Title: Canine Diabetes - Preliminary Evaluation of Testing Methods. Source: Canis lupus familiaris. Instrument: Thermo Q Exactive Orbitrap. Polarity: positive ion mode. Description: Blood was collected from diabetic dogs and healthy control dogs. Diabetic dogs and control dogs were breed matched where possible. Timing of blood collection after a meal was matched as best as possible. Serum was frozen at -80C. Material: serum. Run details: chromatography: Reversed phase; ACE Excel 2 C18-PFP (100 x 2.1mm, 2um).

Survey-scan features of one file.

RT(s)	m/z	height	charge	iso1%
813	295.6474	6.5e5	-	-
813	515.3117	4.4e5	2	57
813	523.2990	4.0e5	2	49
813	306.1512	1.2e6	2	31
813	288.6612	5.4e5	-	-
813	316.6592	2.7e5	-	-
813	268.1476	2.3e5	-	-
813	524.2985	1.1e6	2	49
813	121.0231	3.0e5	-	-
813	318.6569	1.0e6	2	31
813	308.2787	8.7e5	1	16
813	318.1607	7.8e5	-	-
813	291.2522	6.1e5	1	18
813	307.1490	5.3e5	2	40
813	496.0443	2.2e5	-	-
813	84.0637	9.7e5	1	2
814	120.0254	6.0e5	-	-
814	89.5066	9.0e5	-	-
814	524.3601	2.2e5	-	-
814	570.3541	2.3e5	1	37
815	289.6407	2.2e5	-	-
815	199.1689	5.5e5	1	13
816	444.3077	2.9e5	1	22
816	89.0081	4.8e5	-	-
818	89.5066	1.1e6	-	-
818	92.5032	1.9e5	-	-
818	269.2081	2.2e5	1	18
818	480.3076	1.0e6	1	28
818	247.2261	3.0e5	1	17
818	140.0679	5.2e5	-	-
819	89.0081	6.0e5	-	-
819	91.0083	2.5e5	-	-
819	110.9888	2.3e5	-	-
819	410.7608	2.0e5	2	58
819	94.0451	4.4e5	-	-
820	89.0081	5.4e5	-	-
820	92.5031	2.1e5	-	-
820	119.0134	1.7e5	-	-
821	170.0961	5.5e5	1	18
821	438.2969	3.7e5	1	23
